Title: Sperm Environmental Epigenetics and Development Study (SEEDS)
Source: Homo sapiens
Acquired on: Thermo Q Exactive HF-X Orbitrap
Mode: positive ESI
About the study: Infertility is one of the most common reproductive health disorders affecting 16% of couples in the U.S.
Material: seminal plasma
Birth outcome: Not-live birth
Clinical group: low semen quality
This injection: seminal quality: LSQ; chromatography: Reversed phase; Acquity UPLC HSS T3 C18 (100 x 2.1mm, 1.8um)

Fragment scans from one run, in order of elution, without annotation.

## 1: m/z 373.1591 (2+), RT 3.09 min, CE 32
strong (>30%): 70.0291 70.0652 84.0448 84.0812 102.0554 110.0718 116.0707 129.1029 217.0815 244.1929 501.2421
medium (5-30%): 65.8433 74.0602 80.8791 86.0960 87.0559 112.0878 112.1115 113.1162 129.1392 130.0512 179.0711 182.0465 243.1898 245.0781 255.1037 630.2896

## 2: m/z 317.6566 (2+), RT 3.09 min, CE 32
strong (>30%): 82.0290 84.0447 84.0810 112.1137 128.0347 129.1024 130.0506 147.0808 230.1525 232.1264 244.0292 272.0190 294.6562 302.7555 463.2358
medium (5-30%): 183.9692

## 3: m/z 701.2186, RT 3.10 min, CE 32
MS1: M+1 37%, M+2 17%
strong (>30%): 112.0865 397.1272 425.1221 701.2153
medium (5-30%): 302.8252

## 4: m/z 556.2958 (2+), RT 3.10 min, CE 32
strong (>30%): 84.0809 129.1009 556.3013
medium (5-30%): 110.0715 212.6118 239.0975 336.1451

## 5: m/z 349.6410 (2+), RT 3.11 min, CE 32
strong (>30%): 61.9967 135.8847 176.1526 306.3483 345.5070 462.3410

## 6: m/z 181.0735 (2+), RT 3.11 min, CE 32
strong (>30%): 84.9598 105.9351 135.0682 149.9609 181.0704
medium (5-30%): 72.9372 84.0808 89.9403 90.9480 102.9704 106.9920 109.0284 111.0234 116.9870 117.9347 118.9434 121.0074 123.9460 125.0034 130.9650 135.5701 139.0184 148.9754 149.0021 149.0250 163.0388 163.0639 167.9719

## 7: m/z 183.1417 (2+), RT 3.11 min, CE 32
strong (>30%): 126.0301 155.0564 166.0503
medium (5-30%): 69.0337 104.9634 105.9346 112.1122 132.9579 137.0796 148.0393 150.9655 152.0086
weak (<5%): 72.9374 84.0804 98.0352 98.0961 105.0334 111.0444 129.1394 155.0781 168.9760

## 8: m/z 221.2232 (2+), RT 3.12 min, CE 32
strong (>30%): 84.0813 112.1123 129.1390
medium (5-30%): 58.0655 72.9372 84.9598 85.0761 90.9769 104.1071 104.9633 115.0078 130.9797 132.9592 144.9944 155.1561 161.0135 161.9613 179.0236 189.0079 190.9682 202.9727 207.9648 212.7094 213.2109 221.2247 229.2388 296.2808 313.3093

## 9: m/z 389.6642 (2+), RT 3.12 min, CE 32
strong (>30%): 70.0651 84.0451 84.0814 102.0551 110.0718 112.0888 130.0506 148.0605 338.8388 410.2276
medium (5-30%): 60.0839

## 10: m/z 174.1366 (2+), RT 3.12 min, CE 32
strong (>30%): 160.0141
medium (5-30%): 84.9599 100.9912 115.0754 116.9662 117.9658 128.1082 131.9828 145.9672 157.9988 159.0145 161.0109 165.0062 177.9563
weak (<5%): 56.9653 81.9456 83.9300 102.9482 112.1130 127.9565 128.9866 130.9826 132.9565 142.0057 145.9986 146.9971 155.9846 163.9791

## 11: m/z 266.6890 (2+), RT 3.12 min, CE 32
strong (>30%): 69.0338 84.0809 85.0761 98.0967 112.1130 129.1390 158.0827 158.1181 176.0927 197.6622 209.9609 238.9846 248.6795 257.0079 257.6831 285.0153 339.2750
medium (5-30%): 97.0285 182.1651 205.0970 218.6682 222.9911 223.1932 224.6666 239.6742 248.9868 258.1908 275.0330

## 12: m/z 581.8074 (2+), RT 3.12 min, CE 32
strong (>30%): 84.0809 129.1027 581.8034
medium (5-30%): 97.4014 354.4213 760.1036 850.4724

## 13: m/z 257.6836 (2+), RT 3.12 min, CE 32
strong (>30%): 84.0805 85.0283 125.0709 158.1174 212.1270 242.9279
medium (5-30%): 86.0322 90.9766 98.0964 108.0446 110.0715 112.1119 129.1022 140.0677 144.9975 158.0833 162.8988 163.9018 170.1243 176.0919 182.1648 182.9076 197.6638 199.0446 200.9186 210.1119 257.6839 339.2731

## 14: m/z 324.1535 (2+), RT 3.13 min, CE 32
strong (>30%): 187.1081 433.2045
medium (5-30%): 70.0296 70.0654 72.0809 84.0448 88.0395 102.0554 112.0876 127.0859 130.0506 142.0872 148.0611 157.1082 169.0979 180.5817 188.1127 215.1039 239.1497 241.1310 259.0943 286.1508 306.6324 415.1913 434.2125 500.2346
weak (<5%): 257.5646 324.1571

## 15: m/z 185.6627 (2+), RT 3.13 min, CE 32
strong (>30%): 112.1122 158.1177
medium (5-30%): 58.0654 84.0811 85.0760 86.0965 98.5945 113.1157 126.0546 129.1389 130.1222 313.2580
weak (<5%): 102.0547 144.9974 159.1217 167.0532 177.1487 213.2079

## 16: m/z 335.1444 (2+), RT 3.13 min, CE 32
strong (>30%): 84.0450 104.0490 110.0718 112.1131 113.9552 116.5646 129.1391 169.3281 227.2282 411.6105 647.2976 648.3162

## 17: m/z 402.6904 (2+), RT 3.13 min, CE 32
strong (>30%): 72.0809 84.0445 84.0811 102.0550 129.1023 130.0500 147.1129 258.1450 355.1605 402.6894 546.2889
medium (5-30%): 101.0704 130.0855 157.0965 168.0656 240.1334 241.0805 257.1598 259.0928 275.1723 320.6540 329.1638 337.1496 338.1653 356.1626 383.1552 394.1761 431.2568

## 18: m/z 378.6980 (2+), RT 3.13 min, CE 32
strong (>30%): 74.0601 110.0714 129.1024 156.0770 203.1028 378.6978
medium (5-30%): 56.0498 84.0446 84.0809 101.0713 102.0550 140.0710 157.0788 168.0652 185.0921 213.0863 231.0976 240.1345 269.1611 319.1695 351.6841 369.6936 371.2280 397.2532 508.2880 526.2982
weak (<5%): 328.1736 527.2989

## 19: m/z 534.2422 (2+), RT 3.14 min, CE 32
strong (>30%): 110.0714 129.1023 534.2415
medium (5-30%): 84.0444 84.0808 101.0710 195.0766 213.0870 218.1502 240.1408 241.0819 369.1406 433.2390 525.2366 525.7303 635.2407
weak (<5%): 102.0549 129.0659 167.0817 221.1029 225.0974 249.0983 258.1065 267.1085 498.7232 570.3009 607.2488 850.3329

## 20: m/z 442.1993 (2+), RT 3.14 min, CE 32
strong (>30%): 86.0966 129.1388 213.2071 442.1993
medium (5-30%): 84.0446 84.0806 85.0761 101.0696 110.0718 112.1123 129.0665 133.0613 156.0773 229.1180 229.2400 244.0939 249.0994 266.1223 267.1067 313.3085 385.6590 527.2154 770.2982
weak (<5%): 70.0647 199.1351 302.8130 368.6369 749.5543

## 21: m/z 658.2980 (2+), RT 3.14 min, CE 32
strong (>30%): 138.0548 204.0868 658.2988
medium (5-30%): 129.1012 145.4461 161.3686 168.0650 195.0763 204.1313 212.1015 240.0980 257.0048 265.0860 366.1407 388.2180 601.2774 646.3271 649.2991 649.7780

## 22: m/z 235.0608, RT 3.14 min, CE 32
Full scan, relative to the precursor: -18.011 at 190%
strong (>30%): 235.0598
medium (5-30%): 102.0553 189.0426 190.9681 202.9674 207.0535
weak (<5%): 70.0651 72.9372 84.9594 118.9428 146.0536 162.9115 204.9842

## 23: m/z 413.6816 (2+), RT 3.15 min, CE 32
strong (>30%): 84.0803 110.0710 129.1028 257.0207 301.1417 413.6833
medium (5-30%): 113.7155 164.0303 184.0026

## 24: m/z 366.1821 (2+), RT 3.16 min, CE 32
strong (>30%): 140.0683
medium (5-30%): 84.0811 129.1390 130.1416 138.0545 168.0641
weak (<5%): 110.0720 112.1136 113.1164 204.0865 685.0257

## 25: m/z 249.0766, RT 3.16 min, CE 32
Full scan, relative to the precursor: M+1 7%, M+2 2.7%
strong (>30%): 249.0765
weak (<5%): 213.0543 231.0658

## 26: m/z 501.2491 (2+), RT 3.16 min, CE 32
strong (>30%): 501.2488
medium (5-30%): 84.0444 84.0809 102.0553 129.1025 130.0868 140.0708 204.1355 403.2290
weak (<5%): 74.0600 108.4344 110.0702 147.1133 156.7262 185.0906 195.0763 213.0855 240.1329 259.0938 314.1776 315.1664 330.6881 332.1994 386.2051 492.2476 531.3257 663.4646 715.2653

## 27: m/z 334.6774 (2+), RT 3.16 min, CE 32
strong (>30%): 110.0715 278.1353 334.6773
medium (5-30%): 70.0650 155.0942 175.1190 260.6175 278.6359 288.2029 317.1561 403.2321 418.2037 531.2856
weak (<5%): 83.0601 84.0441 86.0960 111.0741 112.0867 138.0663 290.1478 305.1535 532.2877

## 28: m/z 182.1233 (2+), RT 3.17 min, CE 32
strong (>30%): 105.9349 136.0758 149.9612
medium (5-30%): 55.9348 71.9294 72.9372 89.9399 90.9477 102.9480 104.9633 107.9508 117.9347 118.9429 119.0499 123.0442 123.9456 125.9617 131.9510 135.9454 147.0438 155.0566 163.9766 165.0551 167.9719
weak (<5%): 73.9455 119.9514 136.9541 182.1208

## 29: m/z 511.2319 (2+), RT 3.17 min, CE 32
strong (>30%): 474.2324 489.2356 489.7384
medium (5-30%): 112.0872 125.0717 173.0931 175.1194 183.0776 201.0882 474.7310
weak (<5%): 84.0441 143.0833 286.7310 432.7139 465.2251 480.2296

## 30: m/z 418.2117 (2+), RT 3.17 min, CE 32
strong (>30%): 60.0446 72.0810 84.0805 110.0717 163.0721 184.1604 269.6259

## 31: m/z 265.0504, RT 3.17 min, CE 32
strong (>30%): 247.0313
medium (5-30%): 118.9473 148.9579 158.9769 166.9686 176.9883 184.9785 191.0043 195.0002 209.0164
weak (<5%): 98.9756 134.9421 136.9572 172.9939 208.8858 227.0234 247.0896

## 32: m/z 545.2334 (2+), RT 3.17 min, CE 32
strong (>30%): 110.0722 133.0618 545.2332
medium (5-30%): 84.0812 129.1028 216.8049 401.4133 991.8200

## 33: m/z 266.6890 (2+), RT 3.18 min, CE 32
strong (>30%): 84.0806 98.0969 112.1124 129.1397 158.0822 158.1187 176.0923 182.1671 248.0362 248.6810 257.6855 339.2774
medium (5-30%): 69.0340 98.0838 102.0554 197.6640 203.2240 223.1944 237.9092 239.6733 240.1802 248.9033 248.9795 249.1822 284.0463 302.7907 340.2780 528.3549

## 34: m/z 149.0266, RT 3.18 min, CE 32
strong (>30%): 149.0239
medium (5-30%): 78.9847 84.9597 96.9958 105.9350 106.9926 111.0096 111.0240 121.0286 131.0160
weak (<5%): 55.9347 62.9896 78.9959 93.0007 93.0128 97.0078 121.0081 123.0109 125.0026 137.0269 139.0179

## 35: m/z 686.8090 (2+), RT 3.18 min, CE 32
strong (>30%): 129.1024 445.2409 686.8093
medium (5-30%): 101.0710 157.0975 167.0815 184.1078 185.0915 186.1239 195.0766 204.1344 212.1030 216.0984 240.0981 261.1565 264.0982 265.0813 282.1089 348.1891 370.2138 532.2755 581.2614 629.7878 630.2846 677.8049 678.2978 703.3388 946.4242

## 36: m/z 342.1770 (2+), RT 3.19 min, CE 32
strong (>30%): 84.0444 86.0966 110.0717 253.6271 333.1713 333.6725 342.1770
medium (5-30%): 60.7647 70.0654 83.3153 93.3054 100.9572 102.0552 112.0867 115.0866 132.1020 133.5903 150.5601 156.0753 254.1293 262.6335 267.6258 276.6299 286.1501 397.1866 415.2015 534.2371 552.2472

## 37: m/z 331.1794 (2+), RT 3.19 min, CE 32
strong (>30%): 86.0964 129.1021 143.1175 491.2482
medium (5-30%): 72.0800 84.0442 84.0811 98.9856 130.0494 144.0812 144.1202 147.0766 171.1139 216.1365 241.0802 254.0782 258.1085 271.1089 285.0133 302.7814 322.1729 345.1700 492.2458
weak (<5%): 64.3978 102.0559 159.0959 202.0881 588.4300

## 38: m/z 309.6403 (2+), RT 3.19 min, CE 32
strong (>30%): 70.0652 84.0446 84.0809 86.0964 102.0550 130.0500 130.0856 213.1232 225.1251 246.6091 291.1571
medium (5-30%): 85.0282 88.0396 101.0713 116.0710 126.0544 133.0604 147.0768 195.1130 210.1116 218.8655 244.0931 245.1227 264.1222 273.1174 292.1192 342.0963 359.1170

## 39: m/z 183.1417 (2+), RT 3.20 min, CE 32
strong (>30%): 166.0500
medium (5-30%): 58.0656 69.0338 70.0650 72.9370 83.0497 84.0810 90.9479 98.0963 104.9634 105.0342 105.9352 106.9353 112.1122 129.1382 132.9577 137.0793 148.0397 149.9627 150.9655 155.0571 168.9775
weak (<5%): 111.0436 118.9431 120.0520 124.0486 126.0307 129.0552

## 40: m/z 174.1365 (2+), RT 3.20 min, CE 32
strong (>30%): 115.0755 160.0144
medium (5-30%): 161.0107
weak (<5%): 84.9594 145.9658 159.0138

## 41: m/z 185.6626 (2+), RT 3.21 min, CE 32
strong (>30%): 112.1121 158.1178
medium (5-30%): 58.0655 84.0447 84.0807 85.0760 86.0968 98.5942 113.1157 126.0550 129.1387 130.1222 144.9977 167.0545 170.9969 171.9978 313.2604
weak (<5%): 102.0552 106.9637 156.1502 159.1217 177.1505 203.9388 213.2081

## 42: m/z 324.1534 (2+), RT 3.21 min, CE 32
strong (>30%): 72.0809 187.1081 433.2043
medium (5-30%): 70.0650 84.0443 88.0393 102.0550 112.0872 127.0863 129.1021 130.0502 142.0861 148.0602 152.0703 157.1084 169.0966 188.1107 215.1018 239.1497 241.1302 259.0925 286.1476 304.1588 306.6322 397.1820 415.1940 416.1795 434.2063

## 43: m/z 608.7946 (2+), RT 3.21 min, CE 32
strong (>30%): 129.1024 608.7950
medium (5-30%): 84.0445 84.0808 102.0551 130.0502 147.0765 186.1238 217.0808 234.1079 240.1350 419.2277
weak (<5%): 140.0703 185.0934 195.0757 199.0718 213.0887 241.0828 259.0929 324.1191 342.1285 373.7135 599.7881 600.2845 618.3163 652.2885 670.3104 983.4821

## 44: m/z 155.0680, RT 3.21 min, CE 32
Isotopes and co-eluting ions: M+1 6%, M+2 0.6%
strong (>30%): 155.0679
medium (5-30%): 90.9038 95.0079 106.9436 108.9596 113.0190 122.9298 123.0036 141.0136
weak (<5%): 76.9318 90.9484 93.9353 94.9435 110.0714 118.9419 136.9307 140.9411

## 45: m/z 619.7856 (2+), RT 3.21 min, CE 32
strong (>30%): 619.7855
medium (5-30%): 102.0551 129.1025 130.0500 611.2732 640.3054
weak (<5%): 101.0707 140.0701 147.0764 185.0931 213.0885 217.0824 234.1083 240.1355 241.0842 256.0889 364.1115 407.2023 424.2226 441.2027 528.7417 535.2903 555.7578 569.2716 610.7854 611.7731 768.4028 1005.4557

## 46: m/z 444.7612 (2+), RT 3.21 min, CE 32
strong (>30%): 84.0809 129.1024 444.7613
medium (5-30%): 72.0808 86.0963 101.1076 130.0503 147.0769 185.1661 186.1239 197.1645 234.1087 419.2231 436.2489 548.2680 647.3347 760.4289
weak (<5%): 84.0444 130.1060 183.1497 224.1747 225.1615 242.1877 297.1564 315.1650

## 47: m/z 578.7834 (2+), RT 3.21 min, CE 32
strong (>30%): 578.7841
medium (5-30%): 84.0445 101.0709 110.0712 129.1022 130.0505 140.0713 147.0764 186.1251 195.0851 203.1019 231.0985 234.1095 323.1842 419.2281 463.7385 488.2046 556.2829
weak (<5%): 102.0556 129.0668 168.0664 185.0915 258.1076 360.1451 560.2612 569.7764 570.2640 738.3494

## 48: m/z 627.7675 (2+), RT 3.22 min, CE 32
strong (>30%): 627.7679
medium (5-30%): 605.7565 606.2575 618.7615 619.2527
weak (<5%): 102.0540 129.1022 215.7731 276.1325 302.7979 309.1316 325.0112 340.6525 384.1715 392.6855 480.2044 489.2119 511.2193 532.7329 541.7206 563.7391 564.2333 575.2565 596.7481 597.2415 619.7539

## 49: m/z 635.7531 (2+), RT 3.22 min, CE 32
strong (>30%): 129.1030 575.2285 584.2354 626.7492 635.7523
medium (5-30%): 101.0716 102.0546 130.0513 147.0773 151.0859 186.1224 234.1052 254.2917 259.4482 311.9187 497.1899 562.2254 562.7271 575.7338 584.7324 595.7278 604.7407 605.2365 613.2567 613.7338 614.2413 626.2549 627.2408

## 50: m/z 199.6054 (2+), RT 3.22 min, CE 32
strong (>30%): 74.0966 84.0445 154.1229 156.0790 168.9741 171.0874 183.9122 184.9692 191.0916
medium (5-30%): 69.0700 84.9595 86.0602 100.0755 110.0713 130.0495 144.9976 152.0709 159.0138 164.0703 168.0889 170.9148 171.0139 174.9830 182.0803 188.9245 201.9222 250.1197 269.1636

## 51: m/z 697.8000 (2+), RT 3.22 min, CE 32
strong (>30%): 697.8002
medium (5-30%): 129.1031 215.7983 302.7950 406.1344 640.7928 689.2916
